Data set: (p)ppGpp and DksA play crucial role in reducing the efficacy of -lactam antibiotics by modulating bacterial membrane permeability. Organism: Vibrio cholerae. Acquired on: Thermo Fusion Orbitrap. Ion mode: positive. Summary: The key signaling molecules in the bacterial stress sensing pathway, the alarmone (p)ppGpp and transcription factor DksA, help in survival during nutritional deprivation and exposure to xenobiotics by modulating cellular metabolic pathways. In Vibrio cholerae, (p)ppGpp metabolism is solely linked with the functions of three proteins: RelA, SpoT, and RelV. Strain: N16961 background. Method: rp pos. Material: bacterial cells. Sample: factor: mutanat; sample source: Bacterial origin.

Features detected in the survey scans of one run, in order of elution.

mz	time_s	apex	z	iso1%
141.0659	206	5.1e3	-	-
145.0346	206	4.2e3	-	-
193.0288	208	7.9e3	-	-
189.1638	208	5.6e3	-	-
280.0967	208	5.3e3	-	-
303.1663	208	5.0e3	-	-
131.0340	208	4.5e3	-	-
178.9638	210	1.2e4	-	-
259.0925	210	8.8e3	-	-
217.1071	210	7.7e3	-	-
179.1062	210	6.1e3	-	-
241.9540	210	5.5e3	-	-
442.3011	210	5.4e3	-	-
702.0922	210	4.3e3	-	-
198.9849	212	2.1e4	-	-
310.2071	212	7.4e3	-	-
374.1033	212	7.1e3	-	-
104.0707	212	4.7e3	-	-
251.0639	214	2.0e4	-	-
230.6294	214	1.4e4	-	-
225.1847	214	6.9e3	-	-
111.0554	214	5.1e3	-	-
173.0801	214	4.9e3	-	-
594.1585	214	4.7e3	-	-
175.0965	214	4.4e3	-	-
95.0492	214	4.3e3	-	-
285.2425	215	5.1e3	-	-
102.1278	215	4.9e3	-	-
189.1121	215	4.3e3	-	-
120.9808	217	1.9e4	-	-
240.1651	217	9.1e3	-	-
449.1217	217	6.2e3	-	-
164.9798	217	6.0e3	-	-
225.1486	217	5.9e3	-	-
151.9746	217	5.0e3	-	-
654.0960	217	4.7e3	-	-
234.0972	219	3.9e4	-	-
136.0618	219	3.3e4	-	-
133.1013	219	1.5e4	-	-
317.1820	219	8.6e3	-	-
100.1122	219	6.0e3	-	-
152.9691	219	5.2e3	-	-
196.0029	219	5.1e3	-	-
236.2090	219	4.7e3	-	-
773.1294	219	4.7e3	-	-
267.2320	219	4.6e3	-	-
453.2143	221	2.0e4	-	-
680.1100	221	1.4e4	-	-
183.1015	221	1.0e4	-	-
393.0833	221	9.3e3	-	-
666.2830	221	8.7e3	-	-
338.1096	221	6.7e3	-	-
148.9758	222	3.9e4	-	-
180.1363	222	2.6e4	-	-
346.0548	222	8.6e3	-	-
207.1591	222	5.5e3	-	-
88.0395	222	5.1e3	-	-
203.1278	222	4.9e3	-	-
163.0390	222	4.5e3	-	-
128.1071	222	4.1e3	-	-
223.0965	222	4.0e3	-	-
185.1900	224	1.4e4	-	-
751.1472	224	1.3e4	-	-
111.0442	224	1.2e4	-	-
302.1348	224	7.8e3	-	-
160.0968	224	5.9e3	-	-
241.1799	224	5.5e3	-	-
97.0285	224	5.2e3	-	-
318.1660	226	1.8e4	-	-
441.2977	226	1.6e4	-	-
466.1127	226	9.6e3	-	-
256.0792	226	8.4e3	-	-
237.1849	226	6.9e3	-	-
251.2370	226	4.7e3	-	-
140.0319	228	1.1e4	-	-
302.1721	228	5.8e3	-	-
134.0355	228	5.8e3	-	-
323.0986	229	2.3e4	-	-
259.2268	229	6.7e3	-	-
120.0198	229	6.1e3	-	-
297.2287	231	3.8e4	-	-
153.0538	233	4.2e4	-	-
369.0130	233	3.4e4	-	-
314.1459	233	3.3e4	-	-
565.3208	233	2.7e4	-	-
385.0571	233	2.7e4	-	-
337.0629	233	1.5e4	-	-
575.1249	235	3.7e4	-	-
400.0313	235	3.1e4	-	-
356.1565	235	1.9e4	-	-
368.0514	235	1.4e4	-	-
402.1620	235	1.3e4	-	-
322.0550	235	1.3e4	-	-
347.1927	235	8.9e3	-	-
430.0887	235	7.2e3	-	-
174.0761	235	3.8e3	-	-
290.1711	237	3.6e4	-	-
180.1020	237	6.9e3	-	-
195.1207	238	1.0e4	-	-
469.0978	238	7.5e3	-	-
237.1841	238	5.6e3	-	-
359.3156	238	4.1e3	-	-
476.1876	240	1.8e4	-	-
387.1222	240	1.5e4	-	-
147.0139	240	1.2e4	-	-
277.2487	240	7.1e3	-	-
357.0669	240	5.8e3	-	-
392.2878	240	4.7e3	-	-
215.2007	240	4.2e3	-	-
902.1720	242	4.0e4	1	39
376.1009	242	3.8e4	-	-
391.1091	242	1.9e4	-	-
276.1191	242	1.8e4	-	-
404.1272	242	1.5e4	-	-
924.1541	242	1.3e4	-	-
198.0373	242	9.4e3	-	-
218.2196	242	6.2e3	-	-
159.0652	242	6.2e3	-	-
248.9674	242	5.5e3	-	-
280.9936	242	5.4e3	-	-
316.1333	242	4.3e3	-	-
605.6756	244	2.3e4	-	-
260.1605	244	1.5e4	-	-
221.1900	244	1.3e4	-	-
459.5720	244	1.0e4	-	-
211.2057	244	6.6e3	-	-
172.1413	244	5.9e3	-	-
173.0785	245	1.5e4	-	-
141.0909	245	1.5e4	-	-
316.1868	245	1.4e4	-	-
468.1021	245	9.3e3	-	-
235.2462	245	8.2e3	-	-
223.1693	245	7.2e3	-	-
328.1503	245	7.0e3	-	-
176.0554	245	5.5e3	-	-
332.2796	245	5.3e3	-	-
531.6678	247	4.4e4	-	-
139.0754	247	2.4e4	-	-
184.0581	247	1.0e4	-	-
100.1122	247	6.7e3	-	-
196.0029	247	6.0e3	-	-
241.1799	247	5.4e3	-	-
193.1223	247	5.3e3	-	-
143.9969	247	4.5e3	-	-
104.0707	247	4.2e3	-	-
664.2310	249	3.5e4	-	-
737.3201	249	3.1e4	-	-
195.1232	249	2.7e4	-	-
165.0910	249	2.5e4	-	-
189.1234	249	1.7e4	-	-
606.1773	249	1.1e4	-	-
302.1718	249	7.6e3	-	-
227.9384	249	7.0e3	-	-
163.1482	249	5.9e3	-	-
205.1223	249	5.7e3	-	-
241.9540	249	5.4e3	-	-
210.1125	249	3.9e3	-	-
285.0517	251	3.0e4	-	-
120.9805	251	1.4e4	-	-
455.4072	251	5.8e3	-	-
290.1710	252	4.1e4	-	-
222.1125	252	7.4e3	-	-
190.0711	252	6.9e3	-	-
298.0860	252	4.9e3	-	-
378.1021	254	9.1e3	-	-
224.0779	254	7.1e3	-	-
187.0965	254	5.4e3	-	-
148.9758	256	3.6e4	-	-
601.6615	256	2.8e4	-	-
227.0638	256	1.5e4	-	-
131.0704	256	9.0e3	-	-
161.0961	256	6.9e3	-	-
256.1601	256	5.5e3	-	-
375.2238	258	2.9e4	-	-
444.0671	258	1.7e4	-	-
375.1876	258	1.3e4	-	-
793.2731	258	9.5e3	-	-
164.9801	258	5.6e3	-	-
244.1115	260	2.7e4	-	-
351.0412	260	1.7e4	-	-
183.1015	260	9.3e3	-	-
205.0819	260	8.0e3	-	-
151.0452	260	5.2e3	-	-
627.6429	261	4.4e4	2	45
395.6771	261	3.8e4	-	-
630.6518	261	3.6e4	2	78
635.6279	261	3.3e4	2	55
455.6204	261	1.8e4	-	-
638.6340	261	1.5e4	-	-
208.1332	261	1.5e4	-	-
357.2497	261	1.3e4	-	-
643.6109	261	1.3e4	-	-
195.1380	261	6.8e3	-	-
320.0717	263	3.1e4	-	-
363.1763	263	2.8e4	-	-
298.1146	263	2.7e4	-	-
520.1392	263	6.4e3	-	-
138.0550	265	2.6e4	-	-
215.1390	265	2.0e4	-	-
329.1820	265	1.2e4	-	-
192.1383	265	8.5e3	-	-
225.1486	265	4.4e3	-	-
201.6392	267	4.3e4	-	-
151.0965	267	1.2e4	-	-
344.1455	267	5.8e3	-	-
247.2268	267	5.2e3	-	-
127.0503	268	2.8e4	-	-
748.2534	268	2.7e4	-	-
494.1440	268	1.5e4	-	-
118.0500	268	8.5e3	-	-
217.1071	268	7.8e3	-	-
430.0887	268	6.8e3	-	-
348.1766	270	3.0e4	-	-
586.1885	270	2.4e4	-	-
100.0758	270	1.5e4	-	-
241.9540	270	6.8e3	-	-
215.2006	270	6.0e3	-	-
212.0529	272	2.2e4	-	-
149.0598	272	2.0e4	-	-
141.0910	272	1.6e4	-	-
190.0710	272	7.2e3	-	-
390.1115	272	6.7e3	-	-
146.0812	272	6.3e3	-	-
586.6904	272	5.8e3	-	-
187.0966	272	5.4e3	-	-
133.9593	272	4.5e3	-	-
762.2689	274	3.6e4	-	-
403.2300	274	2.2e4	-	-
768.1224	274	1.5e4	-	-
389.2396	274	1.4e4	-	-
120.9807	274	1.3e4	-	-
218.2197	274	6.5e3	-	-
173.1537	274	5.9e3	-	-
376.1717	274	5.5e3	-	-
431.6419	276	1.5e4	-	-
386.1308	276	6.8e3	-	-
419.2138	276	5.9e3	-	-
304.1503	277	1.9e4	-	-
116.1071	277	7.5e3	-	-
361.2084	277	6.0e3	-	-
211.2057	277	5.6e3	-	-
218.1833	277	5.0e3	-	-
347.1926	279	1.4e4	-	-
302.1716	279	1.2e4	-	-
193.0288	279	7.8e3	-	-
305.2687	279	7.4e3	-	-
248.9674	279	5.9e3	-	-
455.4071	279	5.9e3	-	-
251.2370	279	4.7e3	-	-
290.1710	281	3.5e4	-	-
345.2133	281	1.9e4	-	-
98.9843	281	1.6e4	-	-
317.1820	281	1.4e4	-	-
286.1762	281	1.3e4	-	-
289.2738	281	1.3e4	-	-
253.2526	281	7.0e3	-	-
205.0119	281	6.2e3	-	-
392.2876	281	5.2e3	-	-
173.0800	281	4.9e3	-	-
122.0682	281	4.9e3	-	-
391.1090	281	4.6e3	-	-
243.1829	283	4.3e4	-	-
748.2532	283	2.7e4	-	-
165.0910	283	2.2e4	-	-
139.0182	283	2.1e4	-	-
331.1977	283	2.0e4	-	-
370.1358	283	5.1e3	-	-
177.1275	283	4.6e3	-	-
151.9746	284	6.3e3	-	-
237.1852	284	5.5e3	-	-
104.0707	284	5.0e3	-	-
537.0993	286	3.3e4	2	38
246.1449	286	3.0e4	-	-
311.1602	286	2.1e4	-	-
298.0819	286	1.1e4	-	-
405.1246	286	8.9e3	-	-
183.1014	286	8.7e3	-	-
115.0389	288	2.2e4	-	-
362.1381	288	1.5e4	-	-
316.1869	288	1.2e4	-	-
548.0904	288	1.1e4	-	-
158.0812	288	5.7e3	-	-
479.1436	288	5.2e3	-	-
162.9914	290	4.2e4	-	-
400.1465	290	1.5e4	-	-
136.0758	290	8.3e3	-	-
214.0897	290	7.9e3	-	-
243.1340	290	7.7e3	-	-
241.1799	290	5.8e3	-	-
179.1061	290	4.9e3	-	-
201.1122	290	4.9e3	-	-
187.0713	292	4.1e4	-	-
271.0327	292	3.1e4	-	-
278.1347	292	9.9e3	-	-
160.0969	292	6.4e3	-	-
222.1489	292	6.1e3	-	-
81.0530	292	5.0e3	-	-
154.9557	292	4.7e3	-	-
304.1868	293	2.2e4	-	-
217.1047	295	2.2e4	-	-
504.2665	295	2.2e4	-	-
195.1229	295	1.8e4	-	-
286.1762	295	1.0e4	-	-
403.2189	295	9.8e3	-	-
275.1238	295	9.1e3	-	-
297.1059	295	6.0e3	-	-
100.0839	295	5.1e3	-	-
233.0591	297	1.8e4	-	-
212.1212	297	1.3e4	-	-
155.0703	297	1.1e4	-	-
290.1348	297	9.2e3	-	-
239.2369	297	3.9e3	-	-
390.0968	299	3.1e4	-	-
295.0901	299	1.2e4	-	-
563.5549	299	8.8e3	-	-
273.1082	299	7.9e3	-	-
125.1326	299	5.1e3	-	-
143.9969	299	4.9e3	-	-
247.1289	300	3.8e4	-	-
165.1274	300	8.5e3	-	-
411.0210	300	5.6e3	-	-
164.9774	300	5.1e3	-	-
456.0462	302	2.6e4	-	-
195.1380	302	8.1e3	-	-
207.1592	302	5.8e3	-	-
281.0514	302	5.3e3	-	-
172.9770	302	5.2e3	-	-
280.0968	302	5.0e3	-	-
207.2107	302	4.4e3	-	-
300.1919	304	3.8e4	-	-
749.8121	304	3.4e4	-	-
183.1015	304	1.1e4	-	-
199.1329	304	8.1e3	-	-
150.0059	304	6.5e3	-	-
364.0654	306	3.5e4	-	-
193.1201	306	6.0e3	-	-
277.2487	306	4.3e3	-	-
165.0909	307	1.9e4	-	-
185.0421	307	7.5e3	-	-
217.1070	307	6.2e3	-	-
173.0794	307	5.3e3	-	-
185.0805	307	4.2e3	-	-
403.1276	309	4.3e4	-	-
581.7593	309	3.8e4	-	-
401.7372	309	2.6e4	-	-
389.2032	309	1.1e4	-	-
241.1799	311	6.8e3	-	-
315.1553	313	1.1e4	-	-
203.1642	313	9.0e3	-	-
237.1851	313	5.8e3	-	-
100.0394	313	5.7e3	-	-
152.0165	313	5.5e3	-	-
110.1047	313	4.9e3	-	-
143.0816	313	4.6e3	-	-
116.0166	313	4.1e3	-	-
258.1700	315	2.3e4	-	-
517.2617	315	1.5e4	-	-
149.0962	315	7.4e3	-	-
227.2370	315	7.4e3	-	-
469.0992	315	7.4e3	-	-
141.0659	315	7.1e3	-	-
257.2113	315	5.5e3	-	-
165.1387	315	5.2e3	-	-
128.1071	315	5.1e3	-	-
218.1832	315	4.4e3	-	-
162.9914	316	4.3e4	-	-
785.3306	316	3.6e4	-	-
376.6160	316	3.5e4	-	-
332.2180	316	3.5e4	-	-
433.2294	316	2.8e4	-	-
145.0860	316	5.1e3	-	-
141.0911	318	1.8e4	-	-
345.0429	318	1.0e4	-	-
115.0384	318	8.2e3	-	-
81.0530	318	5.0e3	-	-
159.1129	318	4.5e3	-	-
360.2129	320	3.5e4	-	-
360.2018	320	3.3e4	-	-
457.6786	320	2.9e4	-	-
181.9872	320	2.1e4	-	-
368.2293	320	1.5e4	-	-
161.9814	320	1.4e4	-	-
169.0472	320	1.0e4	-	-
458.1803	320	7.1e3	-	-
479.1435	320	7.0e3	-	-
340.0877	320	6.5e3	-	-
299.1264	320	6.4e3	-	-
112.0758	320	5.9e3	-	-
880.1896	320	5.4e3	-	-
173.9848	320	5.1e3	-	-
229.2163	320	4.8e3	-	-
179.1053	320	4.2e3	-	-
370.1359	322	3.1e4	-	-
153.0523	322	1.0e4	-	-
203.1278	322	6.4e3	-	-
398.1310	322	5.8e3	-	-
332.2797	322	5.5e3	-	-
158.1257	322	5.0e3	-	-
163.1482	324	6.4e3	-	-
172.9771	324	5.6e3	-	-
